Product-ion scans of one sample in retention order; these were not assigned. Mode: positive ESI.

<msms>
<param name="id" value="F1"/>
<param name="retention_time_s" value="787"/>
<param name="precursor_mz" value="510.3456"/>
<MZ>90.972 147.055 149.136 173.111 190.927 200.955 212.951 217.969 226.250 226.953 239.968 240.900 306.897 307.946 372.909 373.724 407.830 435.502 446.321 460.317 473.359 493.562 499.011 500.858 508.580 510.344</MZ>
<I>0.022 0.021 0.029 0.042 0.024 0.025 0.028 0.025 0.026 0.025 0.035 0.029 0.021 0.026 0.037 0.035 0.036 0.025 0.022 0.033 0.032 0.030 0.021 0.036 0.484 1.000</I>
</msms>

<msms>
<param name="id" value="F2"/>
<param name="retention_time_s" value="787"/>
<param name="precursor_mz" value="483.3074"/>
<MZ>158.971 185.892 189.018 226.951 254.290 257.298 277.919 289.897 299.870 310.919 315.049 329.183 334.967 357.137 381.326 398.825 415.214 435.357 439.027 444.301 452.532 465.529 473.472 478.269 480.452 480.551 481.448 481.555 481.806 483.313</MZ>
<I>0.110 0.116 0.097 0.125 0.110 0.097 0.075 0.071 0.082 0.062 0.088 0.116 0.106 0.086 0.080 0.101 0.103 0.099 0.069 0.142 0.093 0.108 0.069 0.091 0.095 0.209 0.119 1.000 0.082 0.939</I>
</msms>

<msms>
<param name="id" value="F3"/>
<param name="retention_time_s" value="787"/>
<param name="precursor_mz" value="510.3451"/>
<MZ>150.134 173.088 209.143 227.945 232.132 242.278 244.977 270.318 282.276 283.284 310.309 322.275 362.926 373.209 375.932 382.337 441.131 450.245 458.330 465.202 489.803 493.562 507.353 508.340 508.389 508.577 510.344</MZ>
<I>0.032 0.034 0.023 0.020 0.034 0.025 0.030 0.025 0.046 0.034 0.024 0.020 0.038 0.026 0.021 0.032 0.023 0.042 0.026 0.023 0.023 0.024 0.038 0.046 0.031 0.514 1.000</I>
</msms>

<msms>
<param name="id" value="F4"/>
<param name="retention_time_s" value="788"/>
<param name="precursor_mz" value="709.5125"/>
<MZ>124.997 129.992 158.964 173.079 174.955 184.073 186.077 193.978 200.955 216.922 226.952 232.918 287.156 294.903 404.913 439.193 440.204 456.151 495.259 496.268 503.266 551.323 552.339 571.186 574.811 607.389 608.404 609.400 661.633 662.750 663.454 664.456 665.443 701.075 705.683 709.510</MZ>
<I>0.148 0.169 0.099 0.091 0.093 0.196 0.099 0.134 0.109 0.095 0.091 0.140 0.126 0.101 0.091 0.177 0.212 0.101 1.000 0.371 0.093 0.532 0.348 0.117 0.095 0.190 0.136 0.120 0.109 0.097 0.489 0.462 0.163 0.103 0.097 0.524</I>
</msms>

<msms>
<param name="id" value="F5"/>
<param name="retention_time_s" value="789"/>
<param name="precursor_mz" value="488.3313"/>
<MZ>129.985 134.997 161.119 183.960 184.890 185.058 200.949 216.923 217.098 218.922 226.950 282.949 284.800 285.929 295.940 352.903 355.927 362.930 381.303 421.896 433.390 439.815 485.328 485.447 486.333 486.507 486.755 488.330</MZ>
<I>0.039 0.043 0.066 0.032 0.054 0.063 0.062 0.039 0.044 0.078 0.065 0.037 0.055 0.058 0.045 0.051 0.040 0.042 0.047 0.040 0.043 0.044 0.082 0.052 0.039 0.062 0.044 1.000</I>
</msms>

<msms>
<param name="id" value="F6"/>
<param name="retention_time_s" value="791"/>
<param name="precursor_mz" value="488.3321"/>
<MZ>135.000 149.012 150.128 150.974 158.962 200.953 216.925 238.906 243.940 268.960 282.942 284.907 324.365 336.926 342.866 350.873 351.984 352.890 353.918 372.901 374.891 418.999 420.903 444.826 466.865 485.320 485.347 485.518 486.341 486.496 488.327</MZ>
<I>0.066 0.059 0.100 0.119 0.082 0.052 0.082 0.080 0.078 0.103 0.055 0.064 0.109 0.101 0.078 0.093 0.048 0.196 0.055 0.069 0.062 0.068 0.048 0.069 0.084 0.087 0.089 0.060 0.157 0.185 1.000</I>
</msms>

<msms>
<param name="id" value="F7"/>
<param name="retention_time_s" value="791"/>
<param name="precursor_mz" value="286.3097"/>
<MZ>184.890 216.919 217.115 243.179 263.910 271.130 283.019 284.295 286.309</MZ>
<I>0.065 0.163 0.078 0.075 0.042 0.080 0.061 0.645 1.000</I>
</msms>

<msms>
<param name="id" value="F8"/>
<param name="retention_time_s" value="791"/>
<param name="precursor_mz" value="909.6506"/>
<MZ>123.115 158.959 226.951 247.124 249.162 270.979 291.210 294.927 362.934 370.925 422.878 431.909 446.902 465.215 493.452 551.388 566.885 583.269 633.592 642.339 655.969 685.431 686.377 686.438 699.427 723.490 754.866 770.853 774.552 776.542 780.596 833.924 838.833 840.685 842.821 909.646</MZ>
<I>0.074 0.085 0.202 0.061 0.065 0.072 0.075 0.093 0.072 0.099 0.061 0.068 0.070 0.063 0.076 0.068 0.064 0.085 0.076 0.063 0.081 0.095 0.065 0.086 0.072 0.092 0.064 0.104 0.070 0.064 0.085 0.075 0.110 0.082 0.071 1.000</I>
</msms>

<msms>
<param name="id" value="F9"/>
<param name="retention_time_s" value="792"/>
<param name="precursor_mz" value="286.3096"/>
<MZ>90.975 145.102 146.099 157.085 159.069 196.975 216.919 223.103 240.154 243.080 268.303 284.287 284.334 286.308</MZ>
<I>0.076 0.059 0.063 0.075 0.041 0.067 0.067 0.051 0.076 0.073 0.067 0.267 0.078 1.000</I>
</msms>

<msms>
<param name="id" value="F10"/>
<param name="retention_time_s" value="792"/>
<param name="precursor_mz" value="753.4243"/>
<MZ>120.969 135.002 136.107 145.996 146.981 158.958 165.048 200.952 274.279 323.116 336.309 362.930 437.272 438.266 442.868 469.268 498.900 534.334 551.038 616.639 665.315 685.439 685.689 686.433 687.431 688.467 710.386 710.588 749.539 749.801 750.580 750.678 751.464 751.535 751.588 753.423</MZ>
<I>0.109 0.098 0.098 0.091 0.118 0.083 0.113 0.085 0.107 0.100 0.092 0.092 0.129 0.085 0.089 0.096 0.085 0.085 0.089 0.113 0.098 1.000 0.129 0.654 0.216 0.085 0.085 0.092 0.094 0.118 0.096 0.087 0.100 0.159 0.104 0.214</I>
</msms>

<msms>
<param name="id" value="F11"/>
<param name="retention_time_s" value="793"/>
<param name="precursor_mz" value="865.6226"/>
<MZ>137.012 150.129 158.094 174.952 198.183 200.127 200.949 201.071 203.162 204.174 205.176 206.964 226.950 243.940 316.304 329.959 354.745 391.919 393.290 394.293 430.834 460.322 474.985 495.292 524.848 542.500 651.424 685.428 686.433 693.864 728.804 767.727 862.750 863.609 863.679 865.621</MZ>
<I>0.086 0.070 0.102 0.068 0.071 0.077 0.079 0.070 0.076 0.180 0.073 0.067 0.067 0.065 0.076 0.089 0.068 0.068 0.142 0.082 0.091 0.070 0.076 0.144 0.071 0.083 0.070 0.128 0.086 0.068 0.085 0.101 0.068 0.079 0.126 1.000</I>
</msms>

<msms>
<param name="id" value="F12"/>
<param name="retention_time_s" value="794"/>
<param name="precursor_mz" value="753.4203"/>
<MZ>108.053 150.124 171.007 189.014 203.040 226.949 239.962 241.203 270.979 284.914 285.845 301.139 302.143 361.320 362.930 413.264 414.266 415.272 417.366 418.265 422.796 542.934 570.530 609.542 620.951 685.432 686.434 687.417 688.422 690.968 691.418 710.582 749.539 750.559 751.524 753.420</MZ>
<I>0.032 0.043 0.047 0.065 0.036 0.037 0.034 0.029 0.057 0.030 0.046 0.106 0.044 0.045 0.032 1.000 0.259 0.091 0.048 0.029 0.036 0.037 0.029 0.031 0.029 0.323 0.082 0.054 0.030 0.030 0.033 0.038 0.031 0.042 0.053 0.112</I>
</msms>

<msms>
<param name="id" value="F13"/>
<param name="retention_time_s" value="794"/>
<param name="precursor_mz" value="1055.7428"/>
<MZ>149.017 167.030 228.056 244.121 281.174 286.957 310.929 320.880 336.940 343.884 370.921 378.911 392.870 393.297 393.362 394.301 395.305 396.292 397.288 516.429 542.509 556.850 666.472 685.435 686.435 686.789 687.442 703.443 726.458 782.844 787.836 891.406 1042.815 1051.691 1053.628 1055.744</MZ>
<I>0.026 0.025 0.029 0.032 0.038 0.028 0.026 0.031 0.031 0.034 0.025 0.025 0.026 0.966 0.025 0.297 0.067 0.041 0.028 0.033 0.028 0.030 0.025 1.000 0.480 0.030 0.136 0.027 0.069 0.031 0.027 0.054 0.032 0.025 0.035 0.245</I>
</msms>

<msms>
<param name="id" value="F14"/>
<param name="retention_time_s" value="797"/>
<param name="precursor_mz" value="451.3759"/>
<MZ>135.005 175.071 214.963 216.911 282.279 306.280 312.835 315.000 315.195 315.951 334.058 381.327 382.338 385.174 397.166 407.132 413.269 416.843 446.091 448.402 449.241 451.374</MZ>
<I>0.074 0.065 0.054 0.070 0.071 0.050 0.056 0.064 0.056 0.067 0.067 0.056 0.039 0.068 0.039 0.073 0.087 0.064 0.076 0.047 0.070 1.000</I>
</msms>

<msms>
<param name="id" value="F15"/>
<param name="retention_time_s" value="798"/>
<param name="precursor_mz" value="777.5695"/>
<MZ>128.102 135.079 150.122 158.966 185.987 186.080 200.947 216.919 218.923 261.260 270.972 371.880 380.950 428.920 434.839 437.262 437.857 449.912 495.252 506.787 524.320 574.836 584.804 585.334 608.866 635.021 643.955 709.475 711.863 714.946 717.380 725.560 737.622 770.844 775.578 777.576</MZ>
<I>0.116 0.099 0.126 0.109 0.128 0.122 0.103 0.143 0.093 0.124 0.109 0.103 0.093 0.099 0.107 0.147 0.120 0.112 0.126 0.099 0.105 0.099 0.097 0.101 0.116 0.097 0.120 0.097 0.093 0.109 0.130 0.101 0.101 0.109 0.099 1.000</I>
</msms>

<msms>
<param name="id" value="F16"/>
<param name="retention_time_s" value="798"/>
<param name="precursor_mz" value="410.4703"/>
<MZ>173.083 184.073 208.893 216.922 218.914 218.938 264.966 265.264 271.980 283.241 312.318 321.876 325.945 338.349 369.000 375.350 394.406 410.471</MZ>
<I>0.097 0.246 0.149 0.104 0.097 0.154 0.069 0.137 0.092 0.102 0.073 0.080 0.099 0.111 0.140 0.102 0.085 1.000</I>
</msms>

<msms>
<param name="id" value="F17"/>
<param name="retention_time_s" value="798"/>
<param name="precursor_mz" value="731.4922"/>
<MZ>111.116 135.000 150.126 184.073 206.887 226.954 252.874 267.264 270.984 336.926 396.928 433.321 492.874 567.127 588.530 591.556 664.445 684.055 685.331 685.437 685.826 686.368 686.439 686.541 687.443 688.444 688.586 689.447 691.424 698.239 728.472 728.704 729.386 729.572 729.875 731.496</MZ>
<I>0.052 0.066 0.095 0.077 0.046 0.047 0.047 0.048 0.048 0.056 0.072 0.047 0.061 0.045 0.047 0.060 0.066 0.047 0.061 0.252 0.052 0.052 0.906 0.075 1.000 0.361 0.066 0.096 0.057 0.046 0.072 0.048 0.046 0.081 0.046 0.141</I>
</msms>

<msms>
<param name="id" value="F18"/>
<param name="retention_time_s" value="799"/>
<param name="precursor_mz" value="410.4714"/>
<MZ>124.999 184.065 185.077 204.062 215.257 226.954 237.058 237.137 270.309 273.936 280.167 280.314 295.023 301.150 306.050 331.269 349.346 368.399 371.289 394.378 406.457 408.319 408.880 410.470</MZ>
<I>0.134 0.103 0.113 0.066 0.082 0.080 0.091 0.157 0.124 0.103 0.132 0.118 0.099 0.074 0.099 0.107 0.087 0.078 0.082 0.085 0.062 0.120 0.105 1.000</I>
</msms>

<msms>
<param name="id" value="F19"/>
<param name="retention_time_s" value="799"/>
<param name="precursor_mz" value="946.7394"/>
<MZ>158.964 200.954 226.949 282.277 286.316 287.115 312.968 329.241 336.933 430.910 441.872 480.243 489.891 494.571 495.261 540.889 551.327 552.334 553.357 606.926 607.389 608.410 608.432 612.248 663.449 664.460 683.767 685.425 686.433 699.843 725.537 763.464 821.396 822.291 823.553 946.746</MZ>
<I>0.159 0.152 0.270 0.165 0.172 0.167 0.172 0.180 0.131 0.149 0.144 0.152 0.236 0.141 0.249 0.203 0.728 0.195 0.180 0.141 0.167 0.159 0.154 0.144 1.000 0.355 0.136 0.216 0.190 0.146 0.136 0.144 0.157 0.131 0.126 0.134</I>
</msms>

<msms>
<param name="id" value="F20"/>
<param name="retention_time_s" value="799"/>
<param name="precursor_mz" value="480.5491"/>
<MZ>135.004 142.090 184.895 216.928 217.106 226.948 256.266 256.294 284.279 286.953 287.996 298.878 333.268 343.128 343.154 343.888 355.263 364.878 394.892 410.430 413.331 425.279 426.267 432.947 440.952 441.319 442.294 461.432 465.520 477.308 477.508 477.834 478.235 478.540 478.827 480.549</MZ>
<I>0.107 0.129 0.113 0.131 0.077 0.104 0.088 0.113 0.125 0.107 0.098 0.079 0.116 0.104 0.104 0.082 0.122 0.079 0.098 0.061 0.147 0.075 0.127 0.063 0.073 0.095 0.091 0.116 0.102 0.095 0.116 0.107 0.077 0.086 0.077 1.000</I>
</msms>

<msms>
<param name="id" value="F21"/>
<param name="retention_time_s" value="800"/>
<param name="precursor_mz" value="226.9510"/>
<MZ>97.101 111.115 114.091 119.979 128.055 128.966 129.036 145.950 150.124 158.963 163.963 167.144 182.083 184.092 184.990 209.111 210.114 211.142</MZ>
<I>0.591 0.803 0.848 0.758 0.833 0.894 0.379 0.712 1.000 0.833 0.879 1.000 0.712 0.864 1.000 0.500 0.955 0.652</I>
</msms>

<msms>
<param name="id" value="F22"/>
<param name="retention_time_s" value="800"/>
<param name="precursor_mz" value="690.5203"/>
<MZ>135.004 136.110 150.127 158.963 200.950 216.916 225.132 226.948 265.247 270.969 285.068 331.896 350.805 352.900 394.856 420.793 430.925 478.104 488.891 494.562 566.889 592.553 624.859 633.481 644.443 675.678 686.435 687.112 687.288 687.440 687.670 687.806 688.444 688.642 688.678 690.521</MZ>
<I>0.036 0.041 0.045 0.042 0.054 0.084 0.042 0.044 0.040 0.041 0.045 0.049 0.051 0.036 0.051 0.037 0.036 0.048 0.041 0.036 0.036 0.042 0.041 0.043 0.036 0.049 0.418 0.043 0.036 1.000 0.057 0.038 0.321 0.043 0.058 0.252</I>
</msms>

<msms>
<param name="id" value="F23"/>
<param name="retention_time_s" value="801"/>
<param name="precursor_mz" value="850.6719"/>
<MZ>149.118 150.126 164.139 184.090 186.110 187.124 188.141 189.137 190.139 190.163 191.141 192.106 200.951 226.950 265.964 292.196 304.259 309.986 318.005 320.856 367.280 402.957 430.912 546.837 566.875 582.413 582.879 592.505 598.537 601.067 684.657 685.402 685.439 686.449 712.849 850.670</MZ>
<I>0.151 0.171 0.086 0.086 0.108 0.112 0.083 1.000 0.249 0.100 0.102 0.095 0.085 0.161 0.090 0.107 0.092 0.095 0.107 0.083 0.081 0.097 0.088 0.085 0.092 0.088 0.098 0.093 0.098 0.083 0.085 0.086 0.085 0.161 0.112 0.212</I>
</msms>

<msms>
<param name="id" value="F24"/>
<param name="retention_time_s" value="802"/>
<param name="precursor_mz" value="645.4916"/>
<MZ>135.000 158.955 171.177 267.082 270.983 284.293 333.068 341.361 389.171 390.927 408.956 411.129 430.859 430.929 442.881 450.950 497.275 506.912 516.931 528.864 598.357 601.375 603.558 605.462 608.394 612.406 625.567 641.487 642.562 642.613 643.313 643.409 643.494 643.532 643.597 645.491</MZ>
<I>0.046 0.047 0.049 0.041 0.035 0.030 0.029 0.045 0.042 0.035 0.048 0.045 0.036 0.032 0.040 0.031 0.037 0.041 0.030 0.029 0.039 0.044 0.037 0.037 0.037 0.051 0.033 0.032 0.035 0.047 0.032 0.034 0.042 0.063 0.063 1.000</I>
</msms>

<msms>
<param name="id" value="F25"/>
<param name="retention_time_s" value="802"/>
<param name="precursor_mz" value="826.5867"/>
<MZ>135.104 149.121 158.964 161.111 162.126 164.097 164.143 165.147 184.070 184.893 200.954 216.932 226.953 264.269 280.292 283.284 294.934 304.259 310.828 352.904 420.809 422.870 463.200 523.167 530.884 556.842 596.757 611.869 643.590 646.866 686.431 692.820 756.563 823.554 824.541 824.625</MZ>
<I>0.075 0.087 0.133 0.203 0.092 0.092 1.000 0.101 0.251 0.072 0.146 0.078 0.093 0.071 0.083 0.086 0.078 0.078 0.078 0.147 0.078 0.075 0.073 0.100 0.090 0.078 0.069 0.087 0.114 0.075 0.093 0.071 0.072 0.071 0.076 0.075</I>
</msms>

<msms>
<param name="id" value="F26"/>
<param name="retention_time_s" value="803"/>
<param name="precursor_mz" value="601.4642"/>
<MZ>135.000 168.994 185.876 190.919 200.960 214.123 226.946 228.953 242.950 280.877 336.921 362.938 383.900 386.372 394.890 433.408 447.904 465.203 465.430 465.937 466.913 472.897 473.122 498.896 541.363 556.536 566.880 598.513 598.581 599.471 599.482 599.535 601.466</MZ>
<I>0.032 0.048 0.037 0.045 0.030 0.053 0.074 0.032 0.031 0.038 0.044 0.030 0.028 0.037 0.029 0.027 0.039 0.031 0.044 0.035 0.044 0.040 0.042 0.030 0.027 0.027 0.029 0.034 0.035 0.033 0.028 0.036 1.000</I>
</msms>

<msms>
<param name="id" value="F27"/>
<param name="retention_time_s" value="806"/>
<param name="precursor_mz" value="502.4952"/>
<MZ>129.983 135.010 158.964 179.003 184.890 204.168 226.952 242.847 243.928 259.919 296.989 309.983 320.862 336.937 388.178 415.239 416.416 437.223 457.870 460.300 462.339 463.324 464.301 470.402 484.413 499.323 500.349 500.411 500.521 502.492</MZ>
<I>0.069 0.128 0.052 0.066 0.249 0.093 0.104 0.088 0.074 0.089 0.081 0.051 0.069 0.061 0.077 0.072 0.089 0.103 0.081 0.074 0.054 0.061 0.071 0.086 0.056 0.077 0.064 0.104 0.118 1.000</I>
</msms>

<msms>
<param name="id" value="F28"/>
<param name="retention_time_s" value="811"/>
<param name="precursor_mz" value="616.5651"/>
<MZ>136.112 150.132 215.103 216.928 218.920 270.976 274.289 310.301 332.299 354.903 359.964 378.948 388.853 410.927 410.977 411.872 413.869 436.949 464.859 476.861 480.985 491.690 495.147 512.146 538.408 572.486 573.495 577.300 596.898 601.482 614.531 614.575 614.698 616.564</MZ>
<I>0.130 0.047 0.073 0.076 0.055 0.061 0.054 0.090 0.048 0.060 0.061 0.053 0.039 0.050 0.059 0.037 0.072 0.045 0.063 0.041 0.056 0.045 0.042 0.051 0.052 0.044 0.039 0.040 0.039 0.042 0.040 0.048 0.061 1.000</I>
</msms>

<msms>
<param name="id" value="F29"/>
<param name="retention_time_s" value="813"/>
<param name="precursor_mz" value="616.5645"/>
<MZ>108.082 134.095 136.112 150.127 156.985 158.964 200.950 216.917 217.107 226.952 270.989 294.948 310.300 311.312 330.191 390.400 410.891 420.863 466.539 547.102 547.856 557.161 560.120 568.839 571.477 571.852 577.296 579.018 591.271 602.605 613.362 613.457 613.542 614.449 614.563 616.563</MZ>
<I>0.064 0.074 0.108 0.052 0.052 0.124 0.049 0.097 0.059 0.070 0.072 0.038 0.083 0.062 0.059 0.038 0.063 0.043 0.039 0.065 0.070 0.044 0.050 0.044 0.057 0.057 0.064 0.041 0.042 0.048 0.047 0.046 0.043 0.065 0.046 1.000</I>
</msms>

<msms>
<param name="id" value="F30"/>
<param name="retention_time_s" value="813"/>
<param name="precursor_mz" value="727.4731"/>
<MZ>135.004 136.112 146.983 150.127 174.960 184.071 200.956 203.094 226.953 320.879 378.820 410.854 472.919 496.162 542.486 543.491 556.879 557.879 591.343 592.486 657.836 658.592 663.673 667.475 680.981 685.438 685.674 686.439 686.643 687.441 688.512 724.417 725.555 725.679 725.778 727.471</MZ>
<I>0.099 0.082 0.087 0.483 0.095 0.093 0.082 0.107 0.235 0.106 0.091 0.090 0.107 0.088 0.109 0.101 0.079 0.110 0.079 0.093 0.087 0.080 0.103 0.112 0.115 1.000 0.093 0.451 0.088 0.263 0.090 0.104 0.345 0.098 0.104 0.945</I>
</msms>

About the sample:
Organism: Streptococcus infantis
Mass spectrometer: maXis
Preparation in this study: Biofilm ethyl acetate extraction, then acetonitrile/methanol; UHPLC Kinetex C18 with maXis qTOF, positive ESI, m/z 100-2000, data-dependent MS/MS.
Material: biofilm extract
Study: LCMS data from oral isolates during in vitro metabolism of sugar and lactate
Keywords: oral bacteria
